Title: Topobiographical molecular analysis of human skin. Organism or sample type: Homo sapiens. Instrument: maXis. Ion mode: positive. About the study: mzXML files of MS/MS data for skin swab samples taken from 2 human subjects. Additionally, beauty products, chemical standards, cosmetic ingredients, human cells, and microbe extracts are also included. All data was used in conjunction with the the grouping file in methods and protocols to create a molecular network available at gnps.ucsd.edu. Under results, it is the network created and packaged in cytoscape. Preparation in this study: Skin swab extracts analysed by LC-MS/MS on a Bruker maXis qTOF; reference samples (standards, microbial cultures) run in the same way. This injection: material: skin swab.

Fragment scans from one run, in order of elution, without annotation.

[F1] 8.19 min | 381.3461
Ion m/z|Int.
91.0544|5
105.0670|9
107.0863|5
129.0680|6
133.1002|5
145.1016|11
146.1060|5
151.1492|5
157.0986|7
159.1163|11
173.1314|5
201.1617|5
233.2256|7
241.1936|7
261.2547|8
275.2756|6
311.2726|5
381.3509|100

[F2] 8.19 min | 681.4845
Ion m/z|Int.
133.0858|15
177.1114|5
291.0774|2
337.1033|12
338.1102|3
365.1351|33
366.1370|5
397.2148|2
419.2326|2
495.3647|2
598.4877|2
603.4453|4
665.4688|2
672.9775|4
673.4777|2
678.3475|2
679.4626|2
681.4930|100

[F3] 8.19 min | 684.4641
Ion m/z|Int.
117.0892|4
133.0847|14
177.1131|6
365.1344|4
383.2060|4
401.2141|5
603.4411|4
672.9827|6
673.4758|5
673.9772|4
681.4943|99
681.9282|3
681.9952|100
682.4980|48

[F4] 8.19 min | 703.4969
Ion m/z|Int.
102.0647|9
133.0860|21
163.0716|12
213.1097|7
227.1275|5
337.1033|19
338.1074|18
365.1364|100
366.1380|20
383.2065|7
603.4467|10
604.4568|6
683.4841|7
695.0021|6
700.4938|13
701.4496|9
701.5040|7
703.5064|91

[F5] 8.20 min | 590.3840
Ion m/z|Int.
119.0859|6
124.9868|6
161.0899|5
165.0555|7
177.1204|5
184.1255|5
186.1272|6
195.0996|5
279.1722|6
283.1710|10
365.1433|7
493.4109|53
494.4091|14
510.4327|100
510.4979|8
511.4352|22
515.3893|11
587.4067|8

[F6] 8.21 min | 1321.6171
Ion m/z|Int.
177.0898|6
178.0940|3
183.1021|2
201.1128|2
377.1944|7
378.1986|3
383.2014|2
577.2968|2
745.3343|3
799.3855|2
800.3894|2
945.4398|4
1199.6079|2
1316.6807|3
1317.6853|5
1318.6768|5
1319.6848|2
1321.6345|100

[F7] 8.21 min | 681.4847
Ion m/z|Int.
124.0787|5
133.0838|11
161.1177|6
337.1041|35
338.1080|8
365.1344|87
366.1397|18
598.4845|11
603.4415|25
604.4471|7
605.4525|6
642.9244|6
665.4916|6
666.4869|6
673.4693|7
678.3419|8
678.7858|9
681.4930|100

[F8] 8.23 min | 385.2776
Ion m/z|Int.
107.0485|3
117.0681|3
149.0234|4
161.1340|3
163.0794|3
175.1463|4
189.0381|3
201.1694|4
203.1453|4
245.1255|18
246.1268|3
315.3179|3
340.2836|4
347.3356|3
368.3264|3
383.2651|4
383.3395|5
385.2834|100

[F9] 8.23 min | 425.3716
Ion m/z|Int.
105.0686|7
109.0995|7
163.1468|8
177.1611|7
191.1773|12
203.1781|11
205.1959|17
207.1685|9
217.1939|15
245.2249|12
259.2385|7
379.2159|13
385.2840|100
386.2883|21
407.3664|13
408.3675|11
423.3157|7
425.3745|72

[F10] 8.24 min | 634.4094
Ion m/z|Int.
133.0853|19
177.1112|17
221.1394|12
297.3107|7
341.3389|9
377.8015|8
385.3635|7
494.2979|8
502.8123|8
537.4357|33
538.4387|14
554.4625|100
555.4658|25
556.4619|11
559.4174|27
628.9554|59
629.4605|51
629.9561|11

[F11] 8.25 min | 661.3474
Ion m/z|Int.
142.9369|4
195.0602|3
227.1656|2
237.0692|2
239.0878|3
269.1748|2
405.2939|2
421.3846|2
497.3778|3
537.3746|2
541.4058|19
542.4112|6
543.4113|3
581.3949|2
581.4682|2
650.9722|2
659.4801|5
661.3566|100

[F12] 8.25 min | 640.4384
Ion m/z|Int.
133.0870|7
559.4160|100
560.4199|35
561.4236|6
628.9554|5
629.4602|3
637.4688|30
637.9695|25
638.4713|19
640.4479|23
